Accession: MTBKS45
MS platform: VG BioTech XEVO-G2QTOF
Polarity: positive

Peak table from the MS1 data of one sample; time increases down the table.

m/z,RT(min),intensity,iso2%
115.087,11.64,3.0e2,-
354.283,11.64,2.8e2,-
231.103,11.64,4.3e2,-
409.267,11.64,2.9e2,-
547.363,11.65,2.7e2,-
375.225,11.65,3.5e2,-
608.287,11.65,3.0e2,-
187.128,11.65,2.7e2,-
234.023,11.65,5.5e2,-
139.915,11.65,3.0e2,-
233.080,11.65,5.3e2,-
217.100,11.65,3.8e2,-
368.298,11.65,3.1e2,-
102.128,11.66,3.2e2,-
273.166,11.66,6.4e2,-
158.097,11.66,2.8e2,-
229.140,11.66,4.6e2,-
104.106,11.66,4.5e2,-
146.978,11.66,3.8e2,-
422.303,11.66,3.0e2,-
234.019,11.66,5.5e2,-
607.302,11.66,4.2e2,-
196.063,11.66,3.4e2,-
368.303,11.67,3.2e2,-
217.105,11.67,4.5e2,-
432.243,11.67,2.7e2,-
422.322,11.68,5.6e2,-
146.980,11.68,6.0e2,-
432.237,11.68,4.0e2,-
393.287,11.68,4.0e2,-
415.279,11.69,4.9e2,-
251.185,11.69,3.3e2,-
819.541,11.69,3.0e2,-
289.147,11.69,4.9e2,-
112.088,11.69,3.4e2,-
820.520,11.69,4.7e2,-
273.169,11.69,4.4e2,-
150.028,11.69,3.1e2,-
804.548,11.70,3.5e2,-
399.311,11.70,2.9e2,-
819.511,11.70,6.2e2,-
231.098,11.70,2.9e2,-
503.333,11.70,3.4e2,-
375.215,11.71,5.7e2,-
233.081,11.71,4.4e2,-
249.205,11.71,4.1e2,-
146.982,11.71,4.2e2,-
130.159,11.72,4.3e2,-
122.924,11.72,4.3e2,-
432.244,11.72,2.7e2,-
414.271,11.72,4.1e2,-
215.127,11.72,5.0e2,-
271.977,11.72,3.6e2,-
422.319,11.72,4.6e2,-
415.285,11.72,3.4e2,-
783.578,11.72,2.8e2,-
372.321,11.73,4.8e2,-
233.078,11.73,4.0e2,-
289.138,11.73,3.9e2,-
259.187,11.73,2.9e2,-
368.302,11.73,3.3e2,-
591.386,11.73,2.9e2,-
129.054,11.74,3.4e2,-
503.333,11.74,2.9e2,-
182.189,11.74,5.3e2,-
411.276,11.74,3.5e2,-
234.019,11.74,6.1e2,-
338.340,11.74,3.0e2,-
158.097,11.75,2.8e2,-
215.126,11.75,5.8e2,-
174.128,11.75,5.0e2,-
207.156,11.76,3.9e2,-
251.185,11.76,2.9e2,-
375.220,11.76,6.2e2,-
104.105,11.76,3.3e2,-
217.104,11.76,3.7e2,-
196.064,11.77,4.5e2,-
271.972,11.77,3.1e2,-
393.291,11.77,5.6e2,-
402.360,11.77,2.8e2,-
146.983,11.78,4.7e2,-
174.128,11.78,5.2e2,-
217.108,11.78,4.8e2,-
102.128,11.78,3.1e2,-
207.157,11.78,2.7e2,-
279.090,11.78,6.1e2,-
249.205,11.78,4.3e2,-
327.192,11.79,2.6e2,-
359.238,11.79,3.3e2,-
231.100,11.79,4.5e2,-
413.262,11.79,3.1e2,-
338.339,11.79,3.5e2,-
196.067,11.79,3.2e2,-
130.159,11.79,3.1e2,-
139.916,11.79,2.8e2,-
215.124,11.80,5.6e2,-
233.081,11.80,4.5e2,-
171.149,11.80,5.1e2,-
415.281,11.80,3.0e2,-
371.320,11.80,2.8e2,-
251.184,11.80,2.7e2,-
170.097,11.81,4.2e2,-
410.276,11.81,3.3e2,-
182.189,11.81,4.6e2,-
289.138,11.81,3.2e2,-
271.977,11.82,2.9e2,-
289.145,11.82,4.0e2,-
217.104,11.82,4.0e2,-
371.257,11.82,3.1e2,-
393.292,11.82,3.5e2,-
233.088,11.82,2.9e2,-
146.980,11.82,5.9e2,-
196.063,11.83,4.6e2,-
422.301,11.83,2.8e2,-
102.128,11.83,3.1e2,-
207.158,11.84,2.7e2,-
354.286,11.84,3.6e2,-
182.193,11.84,3.9e2,-
249.204,11.84,3.0e2,-
215.125,11.85,5.3e2,-
409.272,11.85,2.8e2,-
338.344,11.85,3.1e2,-
158.096,11.85,4.0e2,-
288.168,11.85,3.1e2,-
189.054,11.85,2.7e2,-
229.142,11.86,5.9e2,-
217.105,11.86,5.0e2,-
368.299,11.86,3.7e2,-
234.022,11.86,6.4e2,-
196.064,11.86,5.4e2,-
233.078,11.86,5.1e2,-
635.414,11.86,2.8e2,-
289.145,11.86,4.7e2,-
249.207,11.87,4.5e2,-
215.128,11.87,4.7e2,-
139.914,11.87,3.4e2,-
232.018,11.88,2.9e2,-
231.098,11.88,2.9e2,-
234.019,11.88,6.2e2,-
215.126,11.88,5.3e2,-
233.081,11.88,5.1e2,-
171.149,11.88,4.9e2,-
236.029,11.88,2.8e2,-
229.142,11.89,6.3e2,-
289.151,11.89,2.9e2,-
368.301,11.89,4.6e2,-
375.224,11.90,3.8e2,-
249.210,11.90,3.1e2,-
182.193,11.90,2.9e2,-
289.148,11.90,3.9e2,-
249.206,11.91,4.2e2,-
274.171,11.91,2.7e2,-
359.242,11.91,2.8e2,-
112.087,11.91,4.2e2,-
105.955,11.92,2.9e2,-
289.140,11.92,3.8e2,-
271.976,11.92,3.8e2,-
122.926,11.92,2.8e2,-
217.106,11.93,4.7e2,-
231.103,11.93,3.6e2,-
102.128,11.93,3.0e2,-
102.092,11.93,2.7e2,-
234.022,11.94,6.0e2,-
391.291,11.94,3.7e2,-
249.207,11.94,3.3e2,-
171.153,11.94,4.6e2,-
422.299,11.94,2.7e2,-
458.276,11.95,3.4e2,-
149.930,11.95,2.7e2,-
101.073,11.95,6.3e2,-
170.099,11.95,4.3e2,-
354.285,11.95,3.5e2,-
171.148,11.96,4.4e2,-
149.025,11.96,3.2e2,-
187.133,11.96,2.8e2,-
271.975,11.96,4.4e2,-
231.103,11.97,3.8e2,-
371.265,11.97,2.8e2,-
182.191,11.97,4.6e2,-
102.127,11.97,3.2e2,-
422.307,11.97,2.9e2,-
359.242,11.97,3.1e2,-
229.141,11.98,6.4e2,-
174.129,11.98,5.7e2,-
368.302,11.98,3.5e2,-
233.078,11.98,6.1e2,-
182.188,11.98,3.8e2,-
249.209,11.99,4.0e2,-
458.276,11.99,2.9e2,-
419.320,12.00,4.5e2,-
171.150,12.00,4.2e2,-
280.249,12.00,2.8e2,-
459.307,12.00,2.8e2,-
122.925,12.00,2.7e2,-
170.097,12.00,5.0e2,-
173.080,12.00,3.9e2,-
415.283,12.00,2.8e2,-
368.305,12.01,3.1e2,-
375.228,12.01,2.8e2,-
429.239,12.01,5.5e2,-
